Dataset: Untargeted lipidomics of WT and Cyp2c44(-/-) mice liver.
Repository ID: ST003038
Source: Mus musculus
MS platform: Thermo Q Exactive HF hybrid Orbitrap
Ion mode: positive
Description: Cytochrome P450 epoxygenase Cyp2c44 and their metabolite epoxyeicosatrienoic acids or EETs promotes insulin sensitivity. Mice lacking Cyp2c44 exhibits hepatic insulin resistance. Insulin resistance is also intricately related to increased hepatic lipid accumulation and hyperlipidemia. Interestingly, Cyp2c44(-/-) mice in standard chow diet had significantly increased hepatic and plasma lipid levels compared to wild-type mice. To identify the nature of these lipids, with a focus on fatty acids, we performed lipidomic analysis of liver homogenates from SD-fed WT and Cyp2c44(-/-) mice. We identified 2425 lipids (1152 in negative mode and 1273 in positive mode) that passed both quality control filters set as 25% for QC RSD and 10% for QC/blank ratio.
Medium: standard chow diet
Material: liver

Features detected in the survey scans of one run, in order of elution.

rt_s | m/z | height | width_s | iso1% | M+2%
90 | 225.112 | 5.5e6 | 14 | - | -
90 | 230.139 | 5.2e6 | 9 | - | -
90 | 248.149 | 5.2e6 | 15 | - | -
90 | 362.181 | 5.1e6 | 12 | - | -
90 | 350.181 | 4.7e6 | 10 | - | -
90 | 288.144 | 4.6e6 | 10 | - | -
90 | 245.138 | 3.8e6 | 11 | - | -
90 | 399.199 | 3.7e6 | 19 | - | -
90 | 285.133 | 3.4e6 | 12 | - | -
90 | 281.138 | 3.2e6 | 16 | - | -
90 | 232.154 | 3.0e6 | 11 | - | -
90 | 324.202 | 2.7e6 | 8 | - | -
90 | 308.170 | 2.7e6 | 12 | - | -
90 | 242.139 | 2.7e6 | 10 | - | -
90 | 330.154 | 2.5e6 | 14 | - | -
90 | 533.326 | 2.1e6 | 5 | - | -
90 | 395.204 | 2.1e6 | 24 | - | -
90 | 237.112 | 2.0e6 | 12 | - | -
90 | 234.134 | 1.9e6 | 11 | - | -
90 | 373.222 | 1.9e6 | 21 | - | -
90 | 264.180 | 1.9e6 | 11 | - | -
90 | 291.180 | 1.9e6 | 14 | - | -
90 | 211.096 | 1.8e6 | 12 | - | -
90 | 371.168 | 1.6e6 | 11 | - | -
90 | 316.139 | 1.6e6 | 10 | - | -
90 | 415.194 | 1.5e6 | 11 | - | -
90 | 390.176 | 1.3e6 | 11 | - | -
90 | 386.181 | 1.3e6 | 13 | - | -
90 | 585.289 | 1.2e6 | 11 | - | -
90 | 427.194 | 1.2e6 | 15 | - | -
90 | 416.191 | 1.1e6 | 10 | - | -
90 | 490.229 | 1.1e6 | 7 | - | -
90 | 249.110 | 1.1e6 | 4 | - | -
90 | 308.206 | 1.0e6 | 7 | - | -
90 | 359.146 | 1.0e6 | 7 | - | -
91 | 313.163 | 7.9e6 | 11 | - | -
91 | 271.154 | 6.6e6 | 26 | 17 | 53
91 | 343.174 | 4.3e6 | 19 | - | -
91 | 258.134 | 3.9e6 | 12 | - | -
91 | 300.144 | 2.8e6 | 11 | - | -
91 | 280.175 | 2.7e6 | 9 | - | -
91 | 391.215 | 2.6e6 | 19 | - | -
91 | 360.165 | 1.8e6 | 12 | - | -
91 | 273.133 | 1.8e6 | 13 | - | -
91 | 274.128 | 1.4e6 | 11 | - | -
91 | 266.160 | 1.3e6 | 7 | - | -
91 | 204.123 | 1.3e6 | 13 | - | -
91 | 395.146 | 1.2e6 | 15 | - | -
91 | 434.202 | 1.0e6 | 11 | - | -
91 | 422.202 | 1.0e6 | 7 | - | -
92 | 390.248 | 5.2e6 | 35 | 22 | -
92 | 209.117 | 4.3e6 | 16 | - | -
92 | 381.188 | 4.2e6 | 22 | - | -
92 | 406.207 | 4.1e6 | 24 | - | -
92 | 243.123 | 3.9e6 | 15 | - | -
92 | 229.107 | 3.9e6 | 11 | - | -
92 | 374.180 | 3.8e6 | 14 | - | -
92 | 287.149 | 3.0e6 | 12 | - | -
92 | 457.241 | 2.4e6 | 20 | - | -
92 | 404.191 | 2.4e6 | 15 | - | -
92 | 251.185 | 2.4e6 | 7 | - | -
92 | 392.191 | 2.2e6 | 18 | - | -
92 | 303.180 | 2.1e6 | 17 | - | -
92 | 497.235 | 1.8e6 | 28 | - | -
92 | 317.195 | 1.7e6 | 11 | - | -
92 | 241.107 | 1.6e6 | 12 | - | -
92 | 506.223 | 1.4e6 | 8 | - | -
92 | 480.244 | 1.4e6 | 26 | - | -
92 | 349.162 | 1.1e6 | 16 | - | -
92 | 429.210 | 1.1e6 | 14 | - | -
92 | 389.199 | 1.1e6 | 8 | - | -
93 | 246.134 | 8.2e6 | 9 | - | -
93 | 276.180 | 6.7e6 | 25 | - | -
93 | 323.147 | 4.3e6 | 12 | - | -
93 | 215.128 | 3.3e6 | 22 | - | -
93 | 366.212 | 3.1e6 | 12 | - | -
93 | 298.165 | 2.7e6 | 11 | - | -
93 | 453.209 | 2.6e6 | 20 | - | -
93 | 339.120 | 2.6e6 | 10 | - | -
93 | 411.199 | 2.4e6 | 19 | - | -
93 | 259.154 | 2.3e6 | 11 | - | -
93 | 393.188 | 1.5e6 | 21 | - | -
93 | 335.146 | 1.4e6 | 13 | - | -
93 | 256.118 | 1.4e6 | 8 | - | -
93 | 426.248 | 1.3e6 | 32 | - | -
93 | 424.254 | 1.3e6 | 13 | - | -
93 | 231.123 | 1.2e6 | 18 | - | -
93 | 307.152 | 1.2e6 | 19 | - | -
93 | 354.212 | 1.2e6 | 9 | - | -
93 | 492.245 | 1.2e6 | 24 | - | -
93 | 356.169 | 1.1e6 | 7 | - | -
93 | 433.225 | 9.9e5 | 26 | - | -
94 | 404.227 | 8.1e6 | 24 | 21 | -
94 | 372.201 | 5.6e6 | 21 | 24 | -
94 | 358.185 | 4.8e6 | 19 | 18 | -
94 | 420.223 | 4.3e6 | 30 | - | -
94 | 462.233 | 3.7e6 | 16 | 28 | -
94 | 352.196 | 2.9e6 | 17 | - | -
94 | 520.275 | 2.9e6 | 29 | - | -
94 | 418.207 | 2.8e6 | 18 | - | -
94 | 213.207 | 2.6e6 | 14 | - | -
94 | 379.172 | 2.5e6 | 16 | - | -
94 | 474.233 | 2.4e6 | 22 | - | -
94 | 448.217 | 2.2e6 | 18 | - | -
94 | 262.128 | 2.2e6 | 12 | - | -
94 | 203.223 | 2.1e6 | 20 | - | -
94 | 518.260 | 1.7e6 | 26 | - | -
94 | 436.218 | 1.6e6 | 12 | - | -
94 | 304.192 | 1.5e6 | 3 | - | -
94 | 317.160 | 1.4e6 | 12 | - | -
94 | 221.117 | 1.4e6 | 16 | - | -
94 | 471.219 | 1.3e6 | 15 | - | -
94 | 408.259 | 1.1e6 | 38 | - | -
95 | 239.128 | 8.3e6 | 11 | 15 | -
95 | 382.243 | 4.5e6 | 11 | - | -
95 | 299.149 | 4.1e6 | 26 | - | -
95 | 357.191 | 3.6e6 | 19 | - | -
95 | 295.153 | 3.4e6 | 16 | - | -
95 | 328.175 | 3.4e6 | 16 | - | -
95 | 394.207 | 2.5e6 | 24 | - | -
95 | 464.285 | 2.4e6 | 36 | - | -
95 | 401.216 | 2.3e6 | 26 | - | -
95 | 444.222 | 2.3e6 | 19 | - | -
95 | 458.238 | 2.0e6 | 26 | - | -
95 | 403.172 | 1.8e6 | 13 | - | -
95 | 400.196 | 1.5e6 | 16 | - | -
95 | 452.286 | 1.4e6 | 29 | - | -
95 | 467.224 | 1.4e6 | 25 | - | -
95 | 460.217 | 1.4e6 | 17 | - | -
95 | 375.201 | 1.3e6 | 15 | - | -
95 | 370.185 | 1.2e6 | 14 | - | -
95 | 347.206 | 1.0e6 | 10 | - | -
95 | 446.202 | 1.0e6 | 9 | - | -
95 | 207.101 | 9.9e5 | 10 | - | -
95 | 256.154 | 9.1e6 | 9 | 15 | -
95 | 314.159 | 5.6e6 | 12 | - | -
95 | 388.196 | 5.0e6 | 15 | - | -
95 | 432.222 | 4.7e6 | 32 | - | -
95 | 241.143 | 4.5e6 | 21 | - | -
95 | 402.211 | 4.2e6 | 23 | 23 | -
95 | 270.170 | 3.4e6 | 8 | - | -
95 | 480.280 | 2.0e6 | 23 | - | -
95 | 430.207 | 1.7e6 | 19 | - | -
95 | 256.162 | 1.3e6 | 8 | - | -
95 | 389.216 | 1.3e6 | 10 | - | -
95 | 504.245 | 1.3e6 | 21 | - | -
95 | 496.275 | 1.2e6 | 20 | - | -
95 | 379.232 | 1.1e6 | 3 | - | -
96 | 406.243 | 8.6e6 | 14 | 23 | -
96 | 253.143 | 7.1e6 | 17 | 16 | -
96 | 273.169 | 6.4e6 | 9 | 18 | -
96 | 387.199 | 6.0e6 | 9 | - | -
96 | 446.238 | 5.5e6 | 23 | - | -
96 | 325.163 | 5.0e6 | 19 | - | -
96 | 450.233 | 4.5e6 | 21 | - | -
96 | 422.238 | 4.2e6 | 20 | - | -
96 | 327.180 | 4.0e6 | 31 | - | -
96 | 342.190 | 3.1e6 | 20 | - | -
96 | 223.133 | 2.9e6 | 26 | - | -
96 | 476.249 | 2.9e6 | 30 | - | -
96 | 367.173 | 2.8e6 | 22 | - | -
96 | 331.175 | 2.3e6 | 13 | - | -
96 | 235.133 | 1.8e6 | 23 | - | -
96 | 351.178 | 1.8e6 | 23 | - | -
96 | 361.222 | 1.3e6 | 32 | - | -
96 | 538.286 | 1.3e6 | 21 | - | -
96 | 471.258 | 1.3e6 | 25 | - | -
96 | 424.217 | 1.2e6 | 15 | - | -
96 | 460.271 | 9.7e5 | 3 | - | -
97 | 397.183 | 4.3e6 | 15 | - | -
97 | 386.216 | 3.7e6 | 23 | - | -
97 | 482.259 | 3.1e6 | 11 | - | -
97 | 331.210 | 2.6e6 | 8 | - | -
97 | 341.136 | 2.2e6 | 14 | - | -
97 | 459.258 | 1.4e6 | 37 | - | -
97 | 234.170 | 1.3e6 | 5 | - | -
97 | 216.159 | 1.1e6 | 9 | - | -
97 | 509.235 | 1.1e6 | 12 | - | -
98 | 205.122 | 1.2e6 | 11 | - | -
99 | 290.196 | 9.4e6 | 13 | 15 | -
99 | 388.232 | 8.1e6 | 24 | 24 | -
99 | 284.149 | 2.0e6 | 12 | - | -
99 | 413.157 | 2.0e6 | 15 | - | -
99 | 540.301 | 1.4e6 | 12 | - | -
99 | 451.232 | 1.3e6 | 24 | - | -
99 | 450.269 | 8.7e6 | 21 | 23 | -
99 | 299.185 | 7.2e6 | 8 | 15 | -
99 | 466.264 | 5.8e6 | 19 | 28 | -
99 | 272.185 | 4.2e6 | 17 | - | -
99 | 248.185 | 4.2e6 | 5 | - | -
99 | 383.205 | 3.7e6 | 21 | - | -
99 | 455.225 | 3.6e6 | 17 | - | -
99 | 371.206 | 2.8e6 | 23 | - | -
99 | 423.199 | 2.3e6 | 24 | - | -
99 | 284.186 | 2.2e6 | 11 | - | -
99 | 433.243 | 1.9e6 | 12 | - | -
99 | 485.273 | 1.4e6 | 17 | - | -
99 | 470.259 | 1.2e6 | 4 | - | -
99 | 301.200 | 1.2e6 | 6 | - | -
99 | 550.286 | 1.0e6 | 22 | - | -
100 | 316.212 | 8.6e6 | 13 | 18 | -
100 | 464.248 | 4.8e6 | 26 | - | -
100 | 267.099 | 4.4e6 | 4 | - | -
100 | 251.127 | 4.3e6 | 16 | - | -
100 | 251.164 | 3.3e6 | 32 | - | -
100 | 415.232 | 2.6e6 | 20 | - | -
100 | 225.148 | 2.5e6 | 32 | - | -
100 | 265.143 | 2.2e6 | 21 | - | -
100 | 524.306 | 2.2e6 | 23 | - | -
100 | 469.240 | 1.6e6 | 19 | - | -
100 | 228.159 | 1.6e6 | 6 | - | -
100 | 385.162 | 1.6e6 | 8 | - | -
100 | 321.168 | 1.5e6 | 11 | - | -
100 | 532.275 | 1.5e6 | 32 | - | -
100 | 484.274 | 1.3e6 | 9 | - | -
100 | 214.151 | 1.2e6 | 6 | - | -
100 | 562.286 | 1.1e6 | 27 | - | -
100 | 363.177 | 1.1e6 | 12 | - | -
100 | 525.266 | 1.1e6 | 17 | - | -
100 | 485.235 | 1.1e6 | 19 | - | -
100 | 383.146 | 1.1e6 | 10 | - | -
100 | 447.277 | 1.0e6 | 35 | - | -
101 | 283.154 | 8.2e6 | 19 | 16 | -
101 | 267.159 | 7.2e6 | 20 | 16 | -
101 | 410.238 | 5.6e6 | 7 | 32 | 19
101 | 394.244 | 5.3e6 | 22 | 28 | -
101 | 356.206 | 4.5e6 | 17 | - | -
101 | 396.222 | 4.2e6 | 12 | - | -
101 | 274.201 | 3.9e6 | 6 | - | -
101 | 339.180 | 3.3e6 | 26 | - | -
101 | 402.336 | 2.9e6 | 4 | - | -
101 | 287.185 | 2.7e6 | 26 | - | -
101 | 513.266 | 2.6e6 | 14 | 37 | -
101 | 441.209 | 2.3e6 | 26 | - | -
101 | 397.221 | 2.3e6 | 33 | - | -
101 | 488.249 | 2.0e6 | 33 | - | -
101 | 437.214 | 2.0e6 | 23 | - | -
101 | 528.300 | 1.9e6 | 14 | - | -
101 | 497.272 | 1.6e6 | 28 | - | -
101 | 494.260 | 1.3e6 | 32 | - | -
101 | 529.261 | 1.2e6 | 16 | - | -
101 | 527.283 | 1.1e6 | 9 | - | -
101 | 500.251 | 9.8e5 | 11 | - | -
101 | 439.173 | 9.6e5 | 5 | - | -
102 | 297.169 | 5.3e6 | 21 | - | -
102 | 418.279 | 4.4e6 | 26 | - | -
102 | 318.155 | 4.2e6 | 20 | - | -
102 | 309.169 | 2.7e6 | 31 | - | -
102 | 438.233 | 2.5e6 | 9 | - | -
102 | 441.247 | 2.5e6 | 32 | - | -
102 | 414.211 | 2.1e6 | 24 | - | -
102 | 423.237 | 2.0e6 | 31 | - | -
102 | 491.284 | 1.8e6 | 6 | - | -
102 | 468.280 | 1.8e6 | 19 | - | -
102 | 345.227 | 1.3e6 | 25 | - | -
102 | 435.258 | 1.3e6 | 5 | - | -
103 | 454.264 | 9.1e6 | 6 | 28 | -
103 | 213.148 | 7.9e6 | 10 | - | -
103 | 269.175 | 7.5e6 | 15 | 16 | -
103 | 289.164 | 6.5e6 | 6 | - | -
103 | 416.227 | 6.4e6 | 31 | 22 | -
103 | 286.201 | 4.4e6 | 16 | - | -
103 | 490.264 | 4.2e6 | 38 | - | -
103 | 476.266 | 3.3e6 | 6 | 49 | 95
103 | 486.269 | 2.1e6 | 27 | - | -
103 | 428.227 | 2.0e6 | 25 | - | -
103 | 373.186 | 2.0e6 | 7 | - | -
103 | 475.271 | 2.0e6 | 11 | - | -
103 | 580.333 | 1.7e6 | 32 | - | -
103 | 512.306 | 1.6e6 | 19 | - | -
103 | 526.285 | 1.6e6 | 10 | - | -
103 | 473.274 | 1.3e6 | 19 | - | -
104 | 432.259 | 9.3e6 | 32 | 24 | -
104 | 344.206 | 8.1e6 | 29 | 20 | -
104 | 230.175 | 7.6e6 | 6 | - | -
104 | 301.164 | 5.8e6 | 19 | - | -
104 | 369.189 | 4.1e6 | 19 | - | -
104 | 438.269 | 3.8e6 | 17 | - | -
104 | 292.212 | 3.6e6 | 5 | - | -
104 | 427.230 | 3.4e6 | 17 | - | -
104 | 425.214 | 3.1e6 | 26 | - | -
104 | 260.186 | 2.6e6 | 11 | - | -
104 | 345.191 | 2.4e6 | 27 | - | -
104 | 353.195 | 2.3e6 | 30 | - | -
104 | 499.251 | 2.2e6 | 24 | - | -
104 | 472.253 | 2.1e6 | 33 | - | -
104 | 483.256 | 2.1e6 | 31 | - | -
104 | 501.267 | 2.0e6 | 17 | - | -
104 | 428.263 | 2.0e6 | 30 | - | -
104 | 243.159 | 1.9e6 | 22 | - | -
104 | 546.290 | 1.9e6 | 34 | - | -
104 | 495.256 | 1.7e6 | 23 | - | -
104 | 384.295 | 1.6e6 | 3 | - | -
104 | 389.251 | 1.6e6 | 3 | - | -
104 | 300.253 | 1.5e6 | 10 | - | -
104 | 421.222 | 1.3e6 | 31 | - | -
104 | 569.294 | 1.3e6 | 23 | - | -
104 | 515.283 | 1.3e6 | 22 | - | -
104 | 447.241 | 1.2e6 | 21 | - | -
104 | 539.282 | 1.1e6 | 28 | - | -
104 | 555.278 | 1.1e6 | 23 | - | -
104 | 571.310 | 1.0e6 | 13 | - | -
104 | 558.292 | 1.0e6 | 16 | - | -
104 | 553.299 | 9.7e5 | 28 | - | -
104 | 285.170 | 7.8e6 | 9 | 17 | -
104 | 430.243 | 5.5e6 | 31 | 26 | -
104 | 374.253 | 4.8e6 | 9 | 24 | -
104 | 328.211 | 4.0e6 | 21 | - | -
104 | 508.275 | 3.2e6 | 36 | - | -
104 | 355.211 | 2.6e6 | 31 | - | -
104 | 439.230 | 2.4e6 | 26 | - | -
104 | 508.311 | 2.3e6 | 32 | - | -
104 | 357.227 | 2.3e6 | 11 | - | -
104 | 502.264 | 2.3e6 | 27 | - | -
104 | 564.338 | 2.1e6 | 32 | - | -
104 | 442.242 | 2.1e6 | 36 | - | -
104 | 410.253 | 1.8e6 | 17 | - | -
104 | 481.241 | 1.7e6 | 28 | - | -
104 | 479.284 | 1.5e6 | 5 | - | -
104 | 445.241 | 1.4e6 | 19 | - | -
104 | 465.248 | 1.3e6 | 33 | - | -
104 | 407.205 | 1.3e6 | 28 | - | -
104 | 343.115 | 1.3e6 | 3 | - | -
104 | 590.317 | 1.2e6 | 33 | - | -
104 | 557.294 | 1.2e6 | 27 | - | -
104 | 489.287 | 1.1e6 | 26 | - | -
104 | 496.311 | 9.7e5 | 17 | - | -
105 | 434.238 | 9.5e6 | 24 | 24 | -
105 | 364.196 | 8.2e6 | 9 | - | -
105 | 504.280 | 4.2e6 | 32 | 28 | -
105 | 522.290 | 3.2e6 | 26 | 34 | -
105 | 246.243 | 2.8e6 | 3 | - | -
105 | 417.248 | 2.6e6 | 14 | - | -
105 | 516.280 | 1.8e6 | 34 | - | -
105 | 511.250 | 1.5e6 | 25 | - | -
105 | 207.101 | 1.5e6 | 4 | - | -
105 | 308.207 | 1.3e6 | 8 | - | -
105 | 499.289 | 1.1e6 | 25 | - | -
105 | 515.245 | 1.0e6 | 10 | - | -
106 | 404.264 | 6.3e6 | 23 | 23 | -
106 | 314.196 | 3.9e6 | 21 | - | -
106 | 239.164 | 3.5e6 | 26 | - | -
106 | 399.237 | 2.7e6 | 32 | - | -
106 | 518.295 | 2.4e6 | 44 | - | -
106 | 293.174 | 2.3e6 | 32 | - | -
106 | 562.322 | 2.1e6 | 36 | - | -
106 | 279.159 | 1.8e6 | 27 | - | -
106 | 405.248 | 1.4e6 | 6 | - | -
107 | 506.295 | 6.1e6 | 28 | 29 | -
107 | 460.253 | 3.6e6 | 33 | - | -
107 | 510.290 | 3.5e6 | 18 | - | -
107 | 444.258 | 3.2e6 | 37 | 24 | -
107 | 227.164 | 2.1e6 | 13 | - | -
107 | 534.290 | 1.8e6 | 45 | - | -
107 | 536.306 | 1.8e6 | 38 | - | -
107 | 560.307 | 1.8e6 | 35 | - | -
107 | 399.141 | 1.2e6 | 8 | - | -
107 | 509.275 | 1.2e6 | 32 | - | -
107 | 479.264 | 1.2e6 | 35 | - | -
107 | 463.272 | 1.2e6 | 39 | - | -
107 | 398.215 | 1.2e6 | 26 | - | -
107 | 634.344 | 1.0e6 | 26 | - | -
107 | 344.243 | 5.2e6 | 24 | 19 | -
107 | 329.196 | 4.3e6 | 29 | - | -
107 | 488.285 | 4.1e6 | 28 | - | -
107 | 367.211 | 3.4e6 | 31 | - | -
107 | 370.221 | 2.1e6 | 28 | - | -
107 | 235.169 | 1.9e6 | 12 | - | -
107 | 568.333 | 1.5e6 | 24 | - | -
107 | 216.159 | 1.5e6 | 3 | - | -
107 | 576.302 | 1.4e6 | 32 | - | -
107 | 244.191 | 1.3e6 | 13 | - | -
107 | 419.263 | 1.2e6 | 20 | - | -
107 | 636.359 | 1.0e6 | 31 | - | -
107 | 259.154 | 9.7e5 | 3 | - | -
108 | 385.183 | 6.2e6 | 8 | - | -
108 | 401.157 | 4.8e6 | 6 | - | -
108 | 281.175 | 4.2e6 | 16 | - | -
108 | 363.201 | 3.5e6 | 9 | - | -
108 | 366.248 | 2.2e6 | 7 | - | -
108 | 456.258 | 1.5e6 | 36 | - | -
108 | 298.201 | 1.4e6 | 5 | - | -
108 | 541.298 | 1.1e6 | 24 | - | -
109 | 434.274 | 7.4e6 | 13 | 24 | -
109 | 341.196 | 6.9e6 | 22 | - | -
109 | 359.206 | 4.4e6 | 22 | - | -
109 | 332.223 | 2.2e6 | 5 | - | -
109 | 365.195 | 2.2e6 | 27 | - | -
109 | 322.222 | 1.6e6 | 12 | - | -
109 | 225.185 | 1.6e6 | 7 | - | -
109 | 326.195 | 1.4e6 | 17 | - | -
110 | 304.212 | 5.6e6 | 18 | 17 | -
110 | 362.253 | 3.3e6 | 18 | - | -
110 | 578.317 | 1.7e6 | 35 | - | -
110 | 475.289 | 1.3e6 | 26 | - | -
110 | 301.201 | 1.0e6 | 9 | - | -
110 | 491.267 | 9.7e5 | 35 | - | -
111 | 311.185 | 5.2e6 | 49 | - | -
111 | 314.232 | 4.3e6 | 7 | - | -
111 | 462.269 | 4.2e6 | 38 | - | -
